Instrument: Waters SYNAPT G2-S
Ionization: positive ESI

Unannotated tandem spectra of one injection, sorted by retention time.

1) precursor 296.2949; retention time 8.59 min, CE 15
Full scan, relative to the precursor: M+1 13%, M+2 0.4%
(112.989 : 0.54)
(155.869 : 0.38)
(200.034 : 1.00)
(239.185 : 0.59)
(247.102 : 0.46)
(256.259 : 0.41)
(282.016 : 0.38)

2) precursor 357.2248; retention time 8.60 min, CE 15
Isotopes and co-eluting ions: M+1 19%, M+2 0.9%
(115.053 : 0.13)
(115.057 : 0.13)
(117.070 : 0.24)
(119.084 : 1.00)
(170.942 : 0.13)
(240.267 : 0.18)
(240.274 : 0.26)
(254.291 : 0.19)
(340.363 : 0.18)
(341.361 : 0.19)

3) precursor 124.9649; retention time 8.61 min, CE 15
(124.088 : 1.00)

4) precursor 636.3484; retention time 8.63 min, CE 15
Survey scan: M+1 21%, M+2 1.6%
(171.149 : 0.04)
(240.229 : 0.04)
(269.948 : 0.04)
(315.953 : 0.04)
(370.732 : 0.04)
(424.692 : 0.03)
(526.234 : 0.03)
(607.311 : 0.06)
(613.182 : 0.05)
(636.349 : 1.00)

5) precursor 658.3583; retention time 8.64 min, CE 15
(166.928 : 0.13)
(226.947 : 0.08)
(275.066 : 0.09)
(456.112 : 0.10)
(468.766 : 0.08)
(481.692 : 0.08)
(531.686 : 0.08)
(544.766 : 0.09)
(622.667 : 0.11)
(658.362 : 1.00)

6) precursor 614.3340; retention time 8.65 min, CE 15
(259.169 : 0.05)
(328.785 : 0.05)
(345.925 : 0.04)
(376.201 : 0.04)
(420.852 : 0.04)
(438.665 : 0.04)
(494.721 : 0.06)
(505.104 : 0.04)
(507.281 : 0.06)
(614.334 : 1.00)

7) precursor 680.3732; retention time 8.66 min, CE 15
(144.813 : 0.53)
(260.910 : 0.57)
(437.759 : 0.59)
(445.888 : 0.53)
(479.407 : 0.65)
(498.661 : 1.00)
(574.778 : 0.86)
(622.424 : 0.73)
(624.946 : 0.63)
(655.077 : 0.55)

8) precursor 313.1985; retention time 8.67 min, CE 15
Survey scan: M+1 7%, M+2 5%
(109.100 : 1.00)
(147.053 : 0.96)
(153.921 : 0.67)
(157.012 : 0.83)
(160.838 : 0.70)
(174.104 : 0.63)
(200.864 : 0.70)
(252.112 : 0.77)
(268.265 : 0.97)
(313.198 : 0.77)

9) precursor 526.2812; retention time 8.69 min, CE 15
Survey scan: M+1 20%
(329.077 : 0.03)
(344.173 : 0.03)
(351.417 : 0.05)
(429.862 : 0.04)
(431.047 : 0.04)
(453.700 : 0.03)
(507.277 : 0.05)
(515.670 : 0.05)
(523.006 : 0.04)
(526.284 : 1.00)

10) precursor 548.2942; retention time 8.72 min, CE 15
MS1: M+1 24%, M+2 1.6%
(131.050 : 0.19)
(163.877 : 0.13)
(186.120 : 0.13)
(254.076 : 0.15)
(300.819 : 0.38)
(331.164 : 0.15)
(344.297 : 0.19)
(382.309 : 0.17)
(476.459 : 1.00)
(548.290 : 0.30)

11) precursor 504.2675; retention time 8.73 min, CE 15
(115.055 : 0.36)
(171.120 : 0.33)
(191.055 : 0.36)
(241.038 : 0.41)
(300.881 : 0.35)
(371.797 : 0.38)
(396.384 : 1.00)
(424.865 : 0.47)
(475.537 : 0.53)
(504.265 : 0.48)

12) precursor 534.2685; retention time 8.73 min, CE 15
(193.820 : 1.00)
(261.126 : 0.54)
(303.277 : 0.51)
(365.829 : 0.54)
(369.050 : 0.62)
(380.737 : 0.64)
(395.242 : 0.87)
(421.228 : 0.59)
(478.900 : 0.67)
(483.363 : 0.67)

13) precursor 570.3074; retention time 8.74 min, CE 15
(132.028 : 0.85)
(187.092 : 1.00)
(276.951 : 0.85)
(283.264 : 0.73)
(300.785 : 0.76)
(318.814 : 0.79)
(353.687 : 0.70)
(354.082 : 0.94)
(358.797 : 0.85)
(461.255 : 0.97)

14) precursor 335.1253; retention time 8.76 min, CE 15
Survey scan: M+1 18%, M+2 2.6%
(248.977 : 0.05)
(250.830 : 0.05)
(262.138 : 0.06)
(265.126 : 0.06)
(284.722 : 0.06)
(298.097 : 0.06)
(307.166 : 0.05)
(318.145 : 0.11)
(327.248 : 0.05)
(335.125 : 1.00)

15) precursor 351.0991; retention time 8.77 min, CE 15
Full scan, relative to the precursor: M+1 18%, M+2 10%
(164.928 : 0.97)
(170.946 : 0.58)
(180.904 : 0.97)
(182.039 : 0.69)
(183.118 : 0.67)
(252.125 : 0.83)
(255.086 : 1.00)
(286.256 : 0.61)
(298.784 : 0.86)
(323.058 : 0.64)

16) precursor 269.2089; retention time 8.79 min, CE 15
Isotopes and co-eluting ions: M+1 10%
(108.119 : 0.05)
(128.065 : 0.09)
(131.085 : 0.07)
(189.993 : 0.05)
(208.088 : 0.09)
(223.062 : 1.00)
(223.083 : 0.04)
(226.075 : 0.05)
(229.102 : 0.12)
(255.106 : 0.05)

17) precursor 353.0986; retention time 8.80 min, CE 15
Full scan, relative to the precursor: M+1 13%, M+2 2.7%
(122.975 : 0.49)
(124.086 : 0.40)
(162.880 : 0.40)
(164.870 : 0.49)
(165.877 : 0.44)
(188.081 : 0.98)
(242.127 : 1.00)
(254.872 : 0.71)
(273.847 : 0.56)
(302.812 : 0.67)

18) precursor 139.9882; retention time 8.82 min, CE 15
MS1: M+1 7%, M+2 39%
(101.060 : 0.80)
(102.116 : 0.63)
(107.053 : 0.34)
(108.871 : 0.30)
(109.149 : 0.30)
(112.924 : 1.00)
(121.084 : 0.54)
(122.909 : 0.76)
(130.916 : 0.35)

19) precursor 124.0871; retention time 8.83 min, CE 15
(124.075 : 0.77)
(124.091 : 1.00)

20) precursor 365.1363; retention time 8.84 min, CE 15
(159.093 : 0.34)
(160.081 : 0.42)
(230.046 : 0.36)
(243.025 : 0.22)
(261.086 : 0.21)
(283.198 : 0.22)
(300.857 : 0.24)
(309.955 : 0.40)
(339.372 : 0.26)
(365.138 : 1.00)

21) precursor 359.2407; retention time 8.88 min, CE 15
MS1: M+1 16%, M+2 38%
(120.090 : 0.15)
(194.097 : 0.15)
(219.988 : 0.17)
(237.072 : 0.15)
(238.204 : 0.16)
(242.854 : 0.16)
(302.209 : 0.15)
(320.198 : 0.40)
(344.847 : 0.27)
(359.241 : 1.00)

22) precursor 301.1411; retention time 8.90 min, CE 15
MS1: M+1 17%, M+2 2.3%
(105.068 : 0.84)
(109.903 : 0.78)
(112.149 : 0.90)
(130.942 : 0.68)
(159.986 : 0.72)
(219.131 : 0.68)
(235.277 : 0.70)
(261.813 : 0.80)
(273.314 : 1.00)
(295.060 : 0.66)

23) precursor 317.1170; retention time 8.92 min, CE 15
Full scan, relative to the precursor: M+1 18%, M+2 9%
(105.021 : 0.76)
(111.056 : 0.52)
(124.022 : 0.83)
(127.887 : 0.45)
(131.066 : 0.60)
(193.070 : 0.76)
(201.114 : 1.00)
(213.139 : 0.93)
(271.201 : 0.64)
(273.198 : 0.79)

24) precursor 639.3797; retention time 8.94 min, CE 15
(197.208 : 1.00)
(276.788 : 0.19)
(285.217 : 0.13)
(390.834 : 0.13)
(405.219 : 0.19)
(480.757 : 0.13)
(525.243 : 0.18)
(554.299 : 0.15)
(611.334 : 0.21)
(639.383 : 0.22)

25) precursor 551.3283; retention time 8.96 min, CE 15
(167.059 : 0.08)
(173.917 : 0.14)
(185.886 : 0.08)
(223.185 : 0.08)
(239.794 : 0.08)
(305.780 : 0.08)
(437.717 : 0.08)
(457.376 : 0.10)
(547.084 : 0.08)
(551.329 : 1.00)

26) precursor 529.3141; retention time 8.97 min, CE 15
(139.057 : 0.15)
(352.226 : 0.15)
(391.194 : 0.19)
(403.227 : 0.15)
(410.978 : 0.22)
(453.370 : 0.15)
(468.171 : 0.17)
(507.082 : 0.20)
(525.519 : 0.16)
(529.308 : 1.00)

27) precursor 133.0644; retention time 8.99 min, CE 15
(112.487 : 1.00)

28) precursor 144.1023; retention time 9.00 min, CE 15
(109.376 : 0.34)
(117.072 : 1.00)
(131.072 : 0.63)
(144.100 : 0.74)

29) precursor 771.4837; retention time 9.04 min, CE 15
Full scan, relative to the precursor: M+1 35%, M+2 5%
(430.351 : 0.01)
(502.483 : 0.01)
(516.708 : 0.01)
(518.113 : 0.01)
(587.280 : 0.01)
(596.761 : 0.01)
(685.369 : 0.02)
(685.378 : 0.01)
(692.512 : 0.01)
(771.484 : 1.00)

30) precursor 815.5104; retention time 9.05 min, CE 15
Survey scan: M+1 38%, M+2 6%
(162.021 : 0.04)
(385.179 : 0.02)
(498.706 : 0.02)
(551.309 : 0.01)
(643.924 : 0.02)
(718.420 : 0.02)
(720.848 : 0.01)
(792.118 : 0.01)
(799.532 : 0.02)
(815.510 : 1.00)

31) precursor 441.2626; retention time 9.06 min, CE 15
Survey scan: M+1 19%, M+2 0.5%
(124.842 : 0.54)
(140.961 : 0.55)
(140.966 : 0.20)
(156.979 : 0.25)
(172.967 : 0.19)
(182.059 : 0.29)
(227.225 : 0.18)
(325.265 : 0.21)
(325.280 : 1.00)
(335.169 : 0.34)

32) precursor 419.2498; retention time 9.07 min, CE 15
(170.993 : 0.42)
(199.092 : 0.52)
(216.837 : 0.45)
(222.907 : 0.55)
(227.207 : 0.77)
(266.707 : 0.47)
(276.155 : 0.95)
(278.709 : 0.50)
(289.067 : 0.80)
(357.143 : 1.00)

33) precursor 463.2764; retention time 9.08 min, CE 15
(134.062 : 0.10)
(188.149 : 0.12)
(189.930 : 0.14)
(197.164 : 1.00)
(220.929 : 0.09)
(262.172 : 0.09)
(337.168 : 0.12)
(388.289 : 0.11)
(397.041 : 0.09)
(419.282 : 0.09)

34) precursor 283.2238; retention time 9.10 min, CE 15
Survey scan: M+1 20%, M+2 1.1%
(106.043 : 0.14)
(169.833 : 0.30)
(170.097 : 0.24)
(174.867 : 0.25)
(192.247 : 0.27)
(207.219 : 0.14)
(209.911 : 0.20)
(228.133 : 0.17)
(274.714 : 0.18)
(283.227 : 1.00)

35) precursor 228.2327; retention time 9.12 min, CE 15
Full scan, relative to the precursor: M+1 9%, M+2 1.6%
(106.065 : 0.56)
(114.054 : 0.59)
(116.058 : 0.64)
(120.963 : 0.56)
(136.023 : 0.56)
(148.088 : 0.49)
(165.101 : 0.62)
(198.118 : 0.59)
(204.901 : 0.59)
(228.232 : 1.00)

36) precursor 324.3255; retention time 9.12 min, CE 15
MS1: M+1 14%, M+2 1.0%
(186.217 : 0.48)
(188.070 : 0.62)
(196.783 : 1.00)
(205.803 : 0.60)
(212.140 : 0.66)
(254.250 : 0.54)
(267.149 : 0.62)
(268.176 : 0.52)
(283.171 : 0.74)
(302.783 : 0.90)

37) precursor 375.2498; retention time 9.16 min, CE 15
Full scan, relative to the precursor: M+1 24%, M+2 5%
(101.959 : 0.05)
(103.980 : 0.03)
(249.109 : 0.03)
(285.162 : 0.03)
(292.232 : 0.03)
(303.239 : 0.04)
(304.062 : 0.03)
(333.925 : 0.03)
(365.273 : 0.04)
(375.249 : 1.00)

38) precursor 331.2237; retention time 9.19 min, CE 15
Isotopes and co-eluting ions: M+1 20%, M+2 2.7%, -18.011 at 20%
(118.943 : 0.50)
(120.083 : 0.66)
(128.063 : 1.00)
(136.931 : 0.70)
(212.237 : 0.50)
(229.109 : 0.93)
(234.098 : 0.67)
(244.114 : 0.83)
(253.021 : 0.63)
(275.117 : 0.60)

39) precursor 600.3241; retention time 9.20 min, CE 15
(240.928 : 0.94)
(311.122 : 0.72)
(327.096 : 0.72)
(352.839 : 0.94)
(363.764 : 0.81)
(473.237 : 0.89)
(485.845 : 0.81)
(507.203 : 0.92)
(525.474 : 1.00)
(557.860 : 0.89)

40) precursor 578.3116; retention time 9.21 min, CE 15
(135.035 : 0.66)
(136.031 : 0.86)
(207.033 : 0.55)
(216.838 : 0.64)
(222.169 : 0.57)
(224.028 : 0.89)
(343.121 : 0.61)
(346.202 : 0.77)
(420.831 : 0.59)
(474.962 : 1.00)

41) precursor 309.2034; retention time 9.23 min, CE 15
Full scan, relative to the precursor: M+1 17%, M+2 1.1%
(114.147 : 0.80)
(206.079 : 0.69)
(223.114 : 0.73)
(241.116 : 0.80)
(255.085 : 0.75)
(256.060 : 0.71)
(268.728 : 0.81)
(277.197 : 0.73)
(290.998 : 0.86)
(294.313 : 1.00)

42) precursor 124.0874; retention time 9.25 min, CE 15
(107.059 : 1.00)

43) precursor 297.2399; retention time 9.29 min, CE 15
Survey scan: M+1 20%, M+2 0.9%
(112.960 : 0.21)
(116.987 : 0.36)
(147.043 : 0.23)
(176.014 : 0.26)
(227.276 : 0.21)
(232.735 : 0.22)
(240.260 : 0.21)
(267.308 : 0.23)
(279.827 : 0.23)
(297.242 : 1.00)

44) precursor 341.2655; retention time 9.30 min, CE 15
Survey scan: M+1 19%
(198.104 : 0.04)
(201.113 : 0.05)
(206.072 : 0.04)
(209.224 : 0.07)
(255.118 : 0.03)
(272.174 : 0.03)
(282.282 : 0.05)
(283.187 : 0.04)
(327.117 : 0.03)
(341.266 : 1.00)

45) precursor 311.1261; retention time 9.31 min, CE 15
(145.098 : 0.59)
(157.982 : 0.61)
(193.103 : 0.63)
(199.036 : 0.63)
(201.116 : 0.81)
(223.118 : 0.78)
(253.012 : 0.63)
(268.161 : 1.00)
(296.128 : 0.66)
(297.082 : 0.95)

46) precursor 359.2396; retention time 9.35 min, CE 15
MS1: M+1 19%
(164.804 : 0.04)
(224.032 : 0.06)
(231.028 : 0.03)
(259.745 : 0.04)
(288.065 : 0.03)
(298.153 : 0.05)
(313.262 : 0.04)
(316.147 : 0.03)
(317.203 : 0.04)
(359.240 : 1.00)

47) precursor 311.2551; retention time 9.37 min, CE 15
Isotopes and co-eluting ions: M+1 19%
(112.074 : 0.64)
(161.084 : 0.63)
(172.998 : 1.00)
(186.913 : 0.96)
(215.207 : 0.98)
(224.123 : 0.64)
(255.810 : 0.80)
(301.921 : 0.66)
(303.338 : 0.77)
(306.308 : 0.64)

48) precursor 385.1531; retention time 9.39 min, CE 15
(127.929 : 0.73)
(152.016 : 0.67)
(166.022 : 1.00)
(184.886 : 0.73)
(202.885 : 0.73)
(222.932 : 0.95)
(343.127 : 0.95)
(344.196 : 0.73)
(367.938 : 0.63)
(379.438 : 1.00)

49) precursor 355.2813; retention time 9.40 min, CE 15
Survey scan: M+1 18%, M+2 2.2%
(107.061 : 0.11)
(136.122 : 0.09)
(178.112 : 0.07)
(181.995 : 0.06)
(184.892 : 0.06)
(241.081 : 0.07)
(271.074 : 0.06)
(309.932 : 0.08)
(313.088 : 0.10)
(355.281 : 1.00)

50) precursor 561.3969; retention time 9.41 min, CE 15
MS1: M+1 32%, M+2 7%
(129.959 : 0.13)
(284.088 : 0.13)
(307.263 : 0.16)
(362.226 : 0.13)
(367.251 : 0.11)
(416.148 : 0.13)
(431.146 : 0.26)
(496.813 : 0.13)
(504.983 : 0.13)
(561.398 : 1.00)

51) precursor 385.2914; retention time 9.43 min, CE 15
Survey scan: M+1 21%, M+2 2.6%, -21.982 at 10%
(174.961 : 0.03)
(216.134 : 0.03)
(233.240 : 0.03)
(282.917 : 0.05)
(310.844 : 0.05)
(323.706 : 0.03)
(347.659 : 0.04)
(366.181 : 0.07)
(368.036 : 0.03)
(385.292 : 1.00)

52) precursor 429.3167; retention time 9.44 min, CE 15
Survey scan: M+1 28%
(158.965 : 0.20)
(217.977 : 0.12)
(272.052 : 0.13)
(311.290 : 0.38)
(311.298 : 0.68)
(312.297 : 0.27)
(335.891 : 0.21)
(348.217 : 0.18)
(392.105 : 0.12)
(429.319 : 1.00)

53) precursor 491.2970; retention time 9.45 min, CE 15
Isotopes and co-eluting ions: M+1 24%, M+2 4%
(111.043 : 0.05)
(160.972 : 0.03)
(214.106 : 0.04)
(243.085 : 0.04)
(244.929 : 0.03)
(289.760 : 0.04)
(328.257 : 0.06)
(406.196 : 0.07)
(471.462 : 0.04)
(491.297 : 1.00)

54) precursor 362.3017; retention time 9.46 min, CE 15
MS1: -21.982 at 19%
(121.086 : 0.70)
(175.077 : 0.72)
(176.109 : 0.59)
(212.143 : 0.52)
(243.092 : 0.63)
(257.153 : 0.52)
(315.141 : 0.94)
(318.146 : 0.65)
(319.871 : 0.83)
(323.226 : 1.00)

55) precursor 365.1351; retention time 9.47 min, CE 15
(130.064 : 0.46)
(137.034 : 0.56)
(162.996 : 0.51)
(168.080 : 0.51)
(232.809 : 0.49)
(232.816 : 0.46)
(276.214 : 0.93)
(286.125 : 0.41)
(310.170 : 0.61)
(327.195 : 1.00)

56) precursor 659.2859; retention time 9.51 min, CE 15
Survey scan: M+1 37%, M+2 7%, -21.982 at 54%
(166.952 : 0.05)
(243.760 : 0.05)
(312.265 : 0.05)
(374.816 : 0.06)
(487.523 : 0.04)
(556.460 : 0.05)
(581.647 : 0.05)
(584.382 : 0.04)
(654.038 : 0.05)
(659.287 : 1.00)

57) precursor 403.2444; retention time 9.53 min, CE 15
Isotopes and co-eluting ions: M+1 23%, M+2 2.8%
(171.887 : 0.33)
(171.980 : 0.26)
(192.980 : 0.27)
(200.863 : 0.39)
(283.263 : 0.93)
(284.265 : 0.42)
(295.086 : 0.39)
(351.155 : 0.31)
(389.159 : 0.65)
(403.241 : 1.00)

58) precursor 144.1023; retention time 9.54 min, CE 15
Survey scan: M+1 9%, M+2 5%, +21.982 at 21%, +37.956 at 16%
(103.954 : 0.13)
(105.955 : 0.19)
(107.062 : 0.39)
(133.064 : 0.15)
(133.091 : 0.19)
(142.066 : 0.27)
(144.104 : 1.00)

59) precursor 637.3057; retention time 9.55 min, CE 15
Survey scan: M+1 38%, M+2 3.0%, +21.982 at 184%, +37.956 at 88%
(283.264 : 0.32)
(328.228 : 0.21)
(331.179 : 0.21)
(337.020 : 0.34)
(386.303 : 0.24)
(449.936 : 0.23)
(493.083 : 0.26)
(525.173 : 0.25)
(581.243 : 1.00)
(637.302 : 0.31)

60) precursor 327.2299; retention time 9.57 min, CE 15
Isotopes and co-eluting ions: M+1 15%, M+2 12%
(112.069 : 1.00)
(147.085 : 0.58)
(182.204 : 0.65)
(186.223 : 1.00)
(189.071 : 0.55)
(207.122 : 0.64)
(220.952 : 0.93)
(234.885 : 0.64)
(235.256 : 0.88)
(314.028 : 0.59)

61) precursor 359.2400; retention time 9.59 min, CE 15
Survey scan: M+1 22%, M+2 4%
(106.083 : 0.04)
(179.034 : 0.03)
(200.105 : 0.06)
(222.910 : 0.03)
(235.008 : 0.04)
(280.138 : 0.06)
(321.128 : 0.03)
(339.997 : 0.04)
(340.891 : 0.03)
(359.241 : 1.00)

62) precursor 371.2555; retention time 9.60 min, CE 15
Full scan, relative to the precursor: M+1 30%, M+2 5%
(121.101 : 0.43)
(183.931 : 0.43)
(200.953 : 0.48)
(208.071 : 0.43)
(219.082 : 0.42)
(238.830 : 0.47)
(255.230 : 0.67)
(313.122 : 0.50)
(313.144 : 0.63)
(327.227 : 1.00)

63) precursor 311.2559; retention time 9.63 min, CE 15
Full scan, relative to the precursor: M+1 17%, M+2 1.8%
(122.867 : 0.17)
(159.094 : 0.17)
(189.034 : 0.18)
(197.141 : 0.22)
(205.175 : 0.19)
(240.125 : 0.22)
(274.320 : 0.33)
(280.084 : 0.18)
(295.215 : 0.26)
(311.257 : 1.00)

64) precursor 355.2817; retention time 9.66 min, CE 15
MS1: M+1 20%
(144.947 : 0.09)
(171.924 : 0.08)
(255.065 : 0.08)
(259.842 : 0.09)
(296.800 : 0.09)
(298.191 : 0.08)
(312.220 : 0.11)
(331.924 : 0.11)
(340.365 : 0.08)
(355.282 : 1.00)

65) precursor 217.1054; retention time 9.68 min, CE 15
(107.075 : 0.45)
(111.068 : 1.00)
(116.105 : 0.55)
(136.086 : 0.49)
(142.065 : 0.57)
(156.095 : 0.49)
(174.099 : 0.83)
(177.988 : 0.49)
(203.141 : 0.72)
(203.215 : 0.89)

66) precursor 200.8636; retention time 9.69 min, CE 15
(115.076 : 0.65)
(120.082 : 0.82)
(147.101 : 0.44)
(147.873 : 0.52)
(148.077 : 0.50)
(150.103 : 0.56)
(161.084 : 0.53)
(184.085 : 0.85)
(185.115 : 0.85)
(187.090 : 1.00)

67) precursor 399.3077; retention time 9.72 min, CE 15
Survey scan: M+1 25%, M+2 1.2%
(168.117 : 0.07)
(200.152 : 0.17)
(218.901 : 0.05)
(283.264 : 0.50)
(310.086 : 0.05)
(344.818 : 0.06)
(359.942 : 0.06)
(360.137 : 0.08)
(383.189 : 0.06)
(399.307 : 1.00)

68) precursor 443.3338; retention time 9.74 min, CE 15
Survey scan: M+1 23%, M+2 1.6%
(114.091 : 0.22)
(172.926 : 0.21)
(189.128 : 0.48)
(233.074 : 0.34)
(274.067 : 0.27)
(286.748 : 0.31)
(310.833 : 0.35)
(367.063 : 0.30)
(425.287 : 0.20)
(443.332 : 1.00)

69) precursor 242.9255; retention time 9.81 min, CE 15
(105.072 : 1.00)
(124.085 : 0.45)
(128.055 : 0.30)
(128.061 : 0.45)
(146.083 : 0.36)
(149.084 : 0.39)
(157.077 : 0.65)
(158.094 : 0.38)
(174.106 : 0.30)
(198.127 : 0.33)

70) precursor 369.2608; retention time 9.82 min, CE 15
(119.088 : 0.17)
(129.069 : 0.24)
(136.020 : 0.35)
(180.057 : 0.17)
(184.889 : 0.48)
(218.135 : 0.17)
(244.027 : 0.22)
(256.990 : 0.19)
(342.098 : 1.00)
(366.994 : 0.28)

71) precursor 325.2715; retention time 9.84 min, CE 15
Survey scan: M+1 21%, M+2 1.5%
(113.991 : 0.12)
(177.150 : 0.12)
(186.221 : 0.26)
(217.128 : 0.14)
(222.770 : 0.16)
(228.736 : 0.13)
(267.125 : 0.13)
(304.029 : 0.13)
(322.049 : 0.12)
(325.272 : 1.00)

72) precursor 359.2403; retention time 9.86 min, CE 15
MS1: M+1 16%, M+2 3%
(224.029 : 0.04)
(228.905 : 0.03)
(245.109 : 0.04)
(248.129 : 0.06)
(283.316 : 0.04)
(305.192 : 0.03)
(329.699 : 0.05)
(338.077 : 0.04)
(343.016 : 0.04)
(359.240 : 1.00)

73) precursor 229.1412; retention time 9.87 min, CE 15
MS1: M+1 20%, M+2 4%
(130.041 : 0.74)
(155.059 : 1.00)
(163.119 : 0.56)
(175.980 : 0.67)
(185.121 : 0.59)
(190.096 : 0.90)
(190.109 : 0.85)
(202.870 : 0.59)
(215.094 : 0.77)
(229.143 : 0.85)

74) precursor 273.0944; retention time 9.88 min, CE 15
(116.882 : 0.56)
(121.085 : 0.88)
(136.087 : 1.00)
(153.055 : 0.56)
(159.122 : 0.51)
(199.029 : 0.46)
(212.106 : 0.74)
(214.852 : 0.72)
(215.095 : 0.70)
(253.125 : 0.49)

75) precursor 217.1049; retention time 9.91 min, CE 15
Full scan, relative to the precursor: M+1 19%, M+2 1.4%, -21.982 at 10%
(106.064 : 0.46)
(128.065 : 0.61)
(133.078 : 0.48)
(134.094 : 0.48)
(142.066 : 0.81)
(143.074 : 1.00)
(174.161 : 0.54)
(177.113 : 0.75)
(202.119 : 0.52)
(217.105 : 0.88)

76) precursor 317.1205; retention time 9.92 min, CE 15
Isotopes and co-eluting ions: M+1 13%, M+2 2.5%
(188.057 : 0.22)
(217.166 : 0.17)
(232.126 : 0.24)
(249.046 : 0.28)
(293.121 : 0.21)
(302.207 : 0.17)
(317.120 : 1.00)

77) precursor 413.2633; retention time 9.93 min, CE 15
(114.091 : 0.46)
(130.895 : 1.00)
(138.090 : 0.34)
(147.918 : 0.36)
(180.961 : 0.40)
(188.130 : 0.31)
(343.054 : 0.37)
(353.203 : 0.48)
(358.352 : 0.33)
(370.357 : 0.33)

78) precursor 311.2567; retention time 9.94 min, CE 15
(110.079 : 0.56)
(142.940 : 0.94)
(157.073 : 0.57)
(188.143 : 0.59)
(207.033 : 1.00)
(221.122 : 0.80)
(237.174 : 0.50)
(274.215 : 0.91)
(295.208 : 0.56)
(297.761 : 0.52)

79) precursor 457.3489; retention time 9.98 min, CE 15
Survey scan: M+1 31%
(103.141 : 0.01)
(106.003 : 0.02)
(176.982 : 0.02)
(184.888 : 0.02)
(239.941 : 0.02)
(247.943 : 0.02)
(254.234 : 0.02)
(368.904 : 0.02)
(399.240 : 0.04)
(457.349 : 1.00)

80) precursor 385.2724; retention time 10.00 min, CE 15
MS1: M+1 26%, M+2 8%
(112.897 : 0.53)
(158.979 : 1.00)
(162.995 : 0.48)
(268.864 : 0.48)
(269.243 : 0.50)
(296.323 : 0.61)
(308.156 : 0.63)
(368.262 : 0.52)
(379.448 : 0.56)
(381.993 : 0.53)

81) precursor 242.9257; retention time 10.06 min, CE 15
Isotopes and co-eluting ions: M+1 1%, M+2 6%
(107.061 : 0.56)
(122.041 : 0.51)
(144.055 : 1.00)
(152.140 : 0.58)
(159.086 : 0.58)
(170.070 : 0.86)
(171.106 : 0.74)
(184.099 : 0.63)
(187.128 : 0.60)
(202.123 : 0.70)

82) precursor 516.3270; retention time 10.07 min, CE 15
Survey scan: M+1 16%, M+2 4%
(150.975 : 0.43)
(174.993 : 1.00)
(187.086 : 0.38)
(195.863 : 0.66)
(244.842 : 0.34)
(317.079 : 0.46)
(449.206 : 0.62)
(451.251 : 0.39)
(479.584 : 0.43)
(513.768 : 0.38)

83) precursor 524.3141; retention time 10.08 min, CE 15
(155.071 : 0.53)
(184.889 : 0.79)
(190.917 : 0.65)
(216.839 : 0.44)
(255.056 : 0.63)
(280.821 : 0.65)
(290.767 : 0.47)
(329.279 : 0.44)
(467.177 : 0.49)
(512.949 : 1.00)

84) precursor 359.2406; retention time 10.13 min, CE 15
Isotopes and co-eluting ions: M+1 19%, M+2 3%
(158.965 : 0.04)
(173.012 : 0.04)
(224.028 : 0.05)
(227.128 : 0.04)
(246.227 : 0.03)
(268.303 : 0.10)
(272.090 : 0.03)
(274.767 : 0.07)
(344.158 : 0.04)
(359.242 : 1.00)

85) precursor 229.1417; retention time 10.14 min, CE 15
(108.062 : 0.50)
(117.060 : 0.54)
(133.062 : 0.69)
(133.090 : 0.54)
(149.083 : 0.62)
(158.973 : 0.56)
(172.096 : 0.77)
(174.129 : 1.00)
(188.117 : 0.67)
(214.106 : 0.81)

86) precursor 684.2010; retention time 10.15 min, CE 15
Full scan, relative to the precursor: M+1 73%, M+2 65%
(207.031 : 0.86)
(266.999 : 0.68)
(267.995 : 0.40)
(281.050 : 0.53)
(341.013 : 0.37)
(341.019 : 0.96)
(342.019 : 0.43)
(355.070 : 0.53)
(429.088 : 1.00)
(684.202 : 0.43)

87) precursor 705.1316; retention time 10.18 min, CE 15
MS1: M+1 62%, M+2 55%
(218.809 : 0.16)
(318.844 : 0.15)
(357.078 : 0.27)
(490.728 : 0.17)
(497.409 : 0.15)
(538.739 : 0.18)
(623.608 : 0.18)
(648.075 : 0.17)
(695.676 : 0.24)
(705.131 : 1.00)

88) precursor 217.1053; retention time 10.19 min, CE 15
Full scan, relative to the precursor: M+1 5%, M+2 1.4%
(122.051 : 0.48)
(129.069 : 0.66)
(131.125 : 0.44)
(134.097 : 0.75)
(144.084 : 0.46)
(149.900 : 0.50)
(156.003 : 0.77)
(160.086 : 0.44)
(162.091 : 1.00)
(203.084 : 0.71)

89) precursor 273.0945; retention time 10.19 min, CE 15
(146.085 : 0.82)
(166.077 : 0.91)
(168.082 : 1.00)
(176.109 : 0.67)
(179.058 : 0.78)
(188.116 : 0.70)
(203.983 : 0.61)
(213.138 : 0.70)
(217.815 : 0.64)
(249.202 : 0.58)

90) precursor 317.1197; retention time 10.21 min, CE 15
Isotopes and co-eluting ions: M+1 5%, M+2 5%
(117.056 : 0.45)
(130.068 : 0.48)
(201.110 : 0.90)
(237.087 : 1.00)
(244.204 : 0.58)
(250.952 : 0.50)
(259.841 : 0.38)
(273.091 : 0.48)

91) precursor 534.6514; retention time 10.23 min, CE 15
(165.164 : 0.63)
(228.043 : 0.60)
(281.050 : 1.00)
(292.344 : 0.66)
(401.430 : 0.67)
(417.873 : 0.90)
(431.041 : 0.85)
(442.461 : 0.62)
(499.261 : 0.77)
(519.856 : 0.62)

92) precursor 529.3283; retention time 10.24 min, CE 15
(122.921 : 0.78)
(200.863 : 1.00)
(343.274 : 0.68)
(356.147 : 0.67)
(399.289 : 0.79)
(480.227 : 0.65)
(487.191 : 0.52)
(501.316 : 0.61)
(529.323 : 0.87)
(529.333 : 0.96)

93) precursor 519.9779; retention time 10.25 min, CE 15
(118.846 : 0.70)
(227.095 : 0.73)
(309.267 : 0.70)
(343.137 : 1.00)
(344.820 : 0.61)
(355.095 : 0.70)
(416.894 : 0.58)
(418.257 : 0.70)
(431.191 : 0.76)
(441.352 : 0.97)

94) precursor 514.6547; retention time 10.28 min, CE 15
(106.951 : 0.57)
(112.053 : 0.47)
(112.076 : 0.53)
(184.895 : 0.45)
(226.017 : 1.00)
(230.185 : 0.39)
(282.229 : 0.55)
(363.075 : 0.51)
(445.162 : 0.49)
(471.317 : 0.43)

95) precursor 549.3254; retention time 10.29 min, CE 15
(141.913 : 0.67)
(224.261 : 0.60)
(243.122 : 0.52)
(276.850 : 0.81)
(293.133 : 0.52)
(326.841 : 0.62)
(339.142 : 0.55)
(448.108 : 0.62)
(482.042 : 0.55)
(532.115 : 1.00)

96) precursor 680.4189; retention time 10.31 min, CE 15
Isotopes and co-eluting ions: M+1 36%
(122.924 : 0.04)
(243.916 : 0.04)
(258.899 : 0.11)
(340.735 : 0.05)
(341.016 : 0.05)
(429.091 : 0.05)
(498.700 : 0.05)
(650.421 : 0.06)
(654.706 : 0.06)
(680.418 : 1.00)

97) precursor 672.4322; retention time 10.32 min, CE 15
(182.091 : 0.05)
(187.107 : 0.05)
(216.836 : 0.08)
(500.949 : 0.09)
(536.273 : 0.05)
(567.321 : 0.08)
(584.896 : 0.06)
(654.187 : 0.05)
(672.425 : 0.86)
(672.439 : 1.00)

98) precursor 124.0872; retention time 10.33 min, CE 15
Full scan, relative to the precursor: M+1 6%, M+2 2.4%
(106.069 : 0.60)
(107.084 : 1.00)
(107.865 : 0.96)
(124.085 : 0.73)

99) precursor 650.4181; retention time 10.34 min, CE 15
(144.079 : 0.04)
(316.853 : 0.03)
(329.850 : 0.03)
(333.252 : 0.02)
(400.992 : 0.03)
(405.187 : 0.03)
(584.873 : 0.02)
(607.395 : 0.03)
(624.953 : 0.03)
(650.417 : 1.00)

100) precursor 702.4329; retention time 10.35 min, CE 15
(234.895 : 0.34)
(276.867 : 0.44)
(352.767 : 0.62)
(430.914 : 0.39)
(480.566 : 0.32)
(496.175 : 0.30)
(628.408 : 0.31)
(632.282 : 0.31)
(637.396 : 0.31)
(659.419 : 1.00)
